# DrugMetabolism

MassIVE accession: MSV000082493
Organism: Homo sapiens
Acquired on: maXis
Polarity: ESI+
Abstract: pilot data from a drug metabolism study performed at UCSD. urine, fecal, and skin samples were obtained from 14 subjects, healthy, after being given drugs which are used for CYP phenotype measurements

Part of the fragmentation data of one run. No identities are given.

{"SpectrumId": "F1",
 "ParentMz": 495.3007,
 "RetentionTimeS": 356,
 "peakList": [[123.0338,0.08],[182.0028,0.06],[200.0392,0.08],[278.1317,0.07],[317.1765,0.06],[323.1304,0.06],[360.3175,0.05],[361.3367,0.09],[363.8189,0.06],[376.0312,0.05],[395.9470,0.07],[402.2514,0.07],[407.7262,0.06],[437.2245,0.05],[469.9494,0.10],[478.8269,0.05],[493.3154,0.08],[495.3036,1.00]]}

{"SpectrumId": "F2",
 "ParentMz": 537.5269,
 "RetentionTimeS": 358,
 "peakList": [[80.9452,0.11],[132.9883,0.09],[254.2668,0.07],[256.2607,0.23],[281.2978,0.22],[282.2436,0.09],[282.2776,1.00],[283.2845,0.28],[284.2719,0.10],[289.0689,0.08],[299.3029,0.24],[338.9849,0.08],[392.1580,0.09],[405.8051,0.10],[495.2968,0.24],[497.1944,0.08],[498.2759,0.12],[535.3511,0.08]]}

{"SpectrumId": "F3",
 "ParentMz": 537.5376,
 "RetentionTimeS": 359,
 "peakList": [[97.0670,0.10],[151.1414,0.08],[161.1342,0.08],[239.2018,0.07],[256.2615,0.10],[281.2963,0.20],[282.2815,0.61],[283.2794,0.16],[299.2694,0.08],[299.3039,0.68],[300.3118,0.15],[311.2898,0.08],[320.0504,0.08],[335.0485,0.08],[341.1235,0.07],[444.7142,0.09],[495.2899,0.10],[537.5414,1.00]]}

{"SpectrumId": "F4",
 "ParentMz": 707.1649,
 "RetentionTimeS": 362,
 "peakList": [[76.9305,0.09],[177.0896,0.07],[210.9966,0.07],[219.2192,0.07],[223.0636,0.14],[245.1698,0.07],[300.0587,0.10],[337.2552,0.07],[356.0689,0.07],[357.0757,0.11],[373.1194,0.07],[431.0894,0.06],[447.1182,0.08],[447.7378,0.07],[448.9598,0.07],[704.5805,0.08],[705.4771,0.13],[707.1688,1.00]]}

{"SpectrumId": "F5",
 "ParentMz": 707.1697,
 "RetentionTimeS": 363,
 "peakList": [[139.1532,0.02],[223.0663,0.03],[224.0643,0.05],[225.0639,0.05],[266.9950,0.04],[297.0893,0.03],[299.0771,0.06],[342.0191,0.03],[355.0795,0.06],[356.0774,0.02],[357.0651,0.04],[371.1086,0.04],[372.1015,0.07],[373.1042,0.09],[375.1084,0.03],[704.5637,0.03],[705.4669,0.02],[707.1685,1.00]]}

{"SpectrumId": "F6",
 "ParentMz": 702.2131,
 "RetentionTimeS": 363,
 "peakList": [[149.0453,0.17],[167.0555,0.13],[223.0611,0.33],[281.0527,0.25],[297.0830,0.15],[355.0692,0.74],[356.0705,0.28],[357.0736,0.17],[359.0319,0.25],[371.1004,1.00],[372.1106,0.17],[373.0796,0.15],[373.1069,0.17],[429.0468,0.14],[429.0884,0.51],[431.0833,0.13],[445.1208,0.28],[446.1214,0.25]]}

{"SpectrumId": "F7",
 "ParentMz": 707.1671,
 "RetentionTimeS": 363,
 "peakList": [[147.0710,0.03],[223.0625,0.04],[224.0711,0.03],[232.1363,0.03],[299.0747,0.03],[356.0701,0.09],[357.0715,0.06],[371.1108,0.03],[372.1083,0.05],[373.0980,0.05],[375.0893,0.03],[401.7685,0.03],[429.0918,0.04],[447.1324,0.07],[692.1326,0.03],[703.5682,0.03],[704.5920,0.03],[707.1663,1.00]]}

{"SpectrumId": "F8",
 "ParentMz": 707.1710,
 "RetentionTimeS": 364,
 "peakList": [[223.0870,0.05],[225.0581,0.05],[301.0936,0.05],[323.1362,0.04],[343.7750,0.04],[357.0655,0.05],[359.0491,0.04],[372.0861,0.04],[373.1053,0.07],[380.9350,0.04],[408.0331,0.04],[431.0955,0.06],[445.1259,0.06],[447.1164,0.09],[479.8180,0.04],[495.2469,0.04],[704.5722,0.06],[707.1674,1.00]]}

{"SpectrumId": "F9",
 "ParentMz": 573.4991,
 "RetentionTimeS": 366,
 "peakList": [[186.9294,0.08],[231.9882,0.08],[240.9845,0.08],[264.0558,0.09],[302.0350,0.07],[307.1237,0.07],[339.1622,0.08],[343.7666,0.08],[377.7879,0.08],[388.8433,0.09],[433.3430,0.08],[437.2032,0.09],[517.2343,0.08],[524.4811,0.09],[555.1502,0.09],[561.4036,0.08],[570.2819,0.09],[573.4973,1.00]]}

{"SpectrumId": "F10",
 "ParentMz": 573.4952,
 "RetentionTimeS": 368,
 "peakList": [[93.0311,0.07],[240.9024,0.09],[257.9031,0.08],[269.9740,0.10],[277.2187,0.09],[285.2961,0.08],[288.2231,0.11],[307.1000,0.10],[343.7756,0.13],[344.7625,0.10],[365.1347,0.08],[404.7741,0.10],[416.0108,0.12],[417.8151,0.08],[455.2678,0.09],[511.8839,0.13],[530.9755,0.10],[573.4947,1.00]]}

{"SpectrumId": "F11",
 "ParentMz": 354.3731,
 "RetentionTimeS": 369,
 "peakList": [[80.9469,0.14],[97.1024,0.07],[133.9702,0.08],[169.9926,0.06],[201.9826,0.06],[238.9245,0.08],[268.8457,0.09],[269.0699,0.08],[284.2910,0.13],[284.8100,0.06],[317.3011,0.06],[326.8189,0.05],[329.3199,0.05],[335.2932,0.04],[352.3585,0.13],[354.3765,1.00]]}

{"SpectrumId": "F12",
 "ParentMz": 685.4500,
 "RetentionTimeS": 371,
 "peakList": [[123.0403,0.51],[162.1393,1.00],[190.8967,0.95],[199.0027,0.85],[199.1122,0.44],[229.1309,0.59],[268.2325,0.66],[290.0660,0.63],[364.8490,0.83],[386.3572,0.83],[400.2571,0.49],[444.7448,0.44],[460.7841,0.51],[485.0233,0.56],[511.3990,0.93],[514.6176,0.44],[519.2723,0.49],[683.4203,0.98]]}

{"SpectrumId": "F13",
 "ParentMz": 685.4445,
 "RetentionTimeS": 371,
 "peakList": [[208.9072,0.04],[244.8363,0.04],[253.0696,0.04],[299.0778,0.06],[327.3434,0.07],[421.1261,0.04],[440.2214,0.05],[470.6530,0.04],[517.1111,0.05],[520.2685,0.03],[547.1026,0.04],[555.9479,0.07],[641.2061,0.06],[685.4368,1.00]]}

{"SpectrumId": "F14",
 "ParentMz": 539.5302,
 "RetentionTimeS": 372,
 "peakList": [[281.2949,0.35],[282.2796,1.00],[283.2818,0.18],[299.3062,0.46],[300.3023,0.06],[311.3010,0.05],[537.5356,0.82]]}

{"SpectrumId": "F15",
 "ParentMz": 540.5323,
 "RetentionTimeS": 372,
 "peakList": [[281.2943,0.38],[282.2802,1.00],[283.2823,0.33],[284.2816,0.04],[299.3053,0.43],[300.3090,0.15],[301.3085,0.03],[312.2926,0.03],[446.7200,0.03],[497.2846,0.04],[537.5335,0.35],[538.5415,0.30]]}

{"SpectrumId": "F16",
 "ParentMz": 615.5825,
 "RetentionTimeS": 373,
 "peakList": [[164.0846,0.07],[188.9094,0.07],[211.1348,0.11],[250.8798,0.05],[303.1491,0.08],[328.8396,0.10],[369.1895,0.11],[393.9701,0.08],[405.7439,0.06],[529.2292,0.06],[531.2133,0.05],[559.4974,0.06],[580.2850,0.05],[612.5802,0.10],[613.4600,0.06],[613.4919,0.07],[615.5851,1.00]]}

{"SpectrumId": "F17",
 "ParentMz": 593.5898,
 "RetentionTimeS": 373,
 "peakList": [[206.8889,0.14],[213.1176,0.14],[280.2944,0.17],[283.2632,0.11],[288.8351,0.18],[306.0792,0.21],[309.3298,0.27],[310.2798,0.19],[310.3129,1.00],[311.3042,0.23],[312.3226,0.15],[327.3359,0.77],[353.3498,0.16],[363.1737,0.13],[391.9254,0.15],[533.9546,0.17],[590.8257,0.16],[591.5934,0.13]]}

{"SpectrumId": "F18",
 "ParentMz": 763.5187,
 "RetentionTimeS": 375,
 "peakList": [[98.0710,0.05],[98.9849,0.03],[101.0683,0.12],[102.0810,0.04],[124.9977,0.05],[184.0735,1.00],[195.0560,0.03],[643.4188,0.03],[675.6868,0.03],[741.6216,0.04],[760.5800,0.28],[761.5941,0.24],[762.0002,0.04]]}

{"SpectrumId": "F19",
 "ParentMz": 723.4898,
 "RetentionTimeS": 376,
 "peakList": [[551.3344,0.06],[607.3925,0.04],[608.4023,0.04],[663.4501,0.12],[664.4601,0.09],[685.4361,1.00],[686.4395,0.26],[687.4409,0.05]]}

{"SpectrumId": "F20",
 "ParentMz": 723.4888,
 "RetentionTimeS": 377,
 "peakList": [[495.2710,0.04],[551.3251,0.03],[607.3879,0.05],[663.4509,0.17],[664.4571,0.06],[685.4370,1.00],[686.4380,0.33],[687.4444,0.05],[704.4481,0.04]]}

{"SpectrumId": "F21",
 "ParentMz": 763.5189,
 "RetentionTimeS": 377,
 "peakList": [[101.0713,0.45],[124.9994,0.05],[159.8565,0.04],[184.0742,1.00],[185.0757,0.05],[196.8684,0.05],[210.0654,0.04],[304.1526,0.04],[364.7212,0.04],[436.0228,0.03],[523.3643,0.05],[591.5389,0.03],[647.4022,0.04],[664.4606,0.04],[682.1714,0.05],[708.5593,0.03],[760.5839,0.45],[761.6115,0.16]]}

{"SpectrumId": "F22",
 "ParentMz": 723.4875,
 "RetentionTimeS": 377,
 "peakList": [[439.2041,0.04],[495.2639,0.06],[551.3319,0.07],[607.3797,0.05],[608.4079,0.04],[663.4529,0.12],[664.4556,0.05],[685.4366,1.00],[686.4415,0.36],[687.4472,0.05]]}

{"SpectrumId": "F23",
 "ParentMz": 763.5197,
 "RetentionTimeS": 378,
 "peakList": [[101.0710,0.90],[102.1270,0.05],[124.9998,0.05],[184.0731,1.00],[185.0752,0.05],[275.2733,0.04],[373.1634,0.05],[385.2802,0.05],[436.8482,0.05],[439.2673,0.05],[445.1616,0.06],[459.3890,0.07],[478.3224,0.05],[760.2839,0.06],[760.5880,0.46],[761.4388,0.05],[761.5060,0.05],[761.5961,0.36]]}

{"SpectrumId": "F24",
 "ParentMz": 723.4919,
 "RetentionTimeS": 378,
 "peakList": [[495.2639,0.08],[551.3258,0.07],[607.3936,0.08],[608.3986,0.04],[663.4516,0.20],[664.4675,0.06],[665.4536,0.03],[685.4344,1.00],[686.4385,0.36],[687.4472,0.06]]}

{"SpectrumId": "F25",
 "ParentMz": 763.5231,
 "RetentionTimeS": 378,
 "peakList": [[80.9490,0.03],[100.9945,0.07],[101.0717,0.34],[184.0728,1.00],[185.0728,0.07],[385.1040,0.04],[429.2884,0.04],[495.2762,0.04],[529.3425,0.04],[544.1287,0.03],[548.7001,0.03],[707.4896,0.05],[760.5850,0.27],[761.5809,0.18],[761.8907,0.04]]}

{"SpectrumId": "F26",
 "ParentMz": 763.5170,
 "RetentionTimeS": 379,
 "peakList": [[98.0738,0.03],[100.1128,0.03],[101.0702,1.00],[101.1169,0.04],[102.0722,0.04],[158.0809,0.03],[184.0734,0.93],[269.2259,0.03],[340.3065,0.04],[421.2718,0.03],[439.2137,0.04],[703.5662,0.03],[760.5879,0.27],[761.5903,0.32],[763.5087,0.04]]}

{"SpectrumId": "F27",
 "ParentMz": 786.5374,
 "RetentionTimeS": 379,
 "peakList": [[124.0869,0.11],[184.0735,1.00],[607.3901,0.05],[663.4495,0.09],[782.5639,0.04],[783.5670,0.03]]}

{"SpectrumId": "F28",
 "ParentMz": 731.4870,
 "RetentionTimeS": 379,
 "peakList": [[117.9563,0.06],[184.0756,0.10],[235.8868,0.06],[240.9078,0.06],[339.2872,0.07],[408.3124,0.05],[583.8105,0.07],[585.4142,0.05],[627.0108,0.06],[646.0262,0.06],[647.9702,0.06],[685.4395,0.07],[686.4355,0.96],[686.7038,0.06],[687.4399,1.00],[688.4424,0.33],[727.4639,0.06],[731.4858,0.07]]}

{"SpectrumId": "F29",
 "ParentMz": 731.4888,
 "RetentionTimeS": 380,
 "peakList": [[160.9122,0.05],[184.0709,0.08],[223.8837,0.05],[276.8333,0.06],[324.9267,0.04],[342.7606,0.04],[367.3322,0.06],[392.1203,0.05],[430.4751,0.05],[499.2781,0.05],[552.8505,0.05],[672.6380,0.04],[686.4378,0.60],[687.4438,1.00],[688.4432,0.44],[689.4365,0.05],[729.4799,0.06],[731.4971,0.05]]}

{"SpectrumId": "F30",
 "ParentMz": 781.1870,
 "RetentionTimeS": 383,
 "peakList": [[124.0880,0.05],[184.0723,0.34],[223.0646,0.08],[285.0134,0.07],[297.0804,0.06],[301.0539,0.10],[355.0638,0.11],[357.0661,0.11],[361.0295,0.08],[371.1040,0.08],[373.1041,0.12],[429.0922,0.15],[430.0890,0.07],[446.1245,0.08],[504.1170,0.05],[663.4594,0.06],[723.4991,0.06],[781.1865,1.00]]}
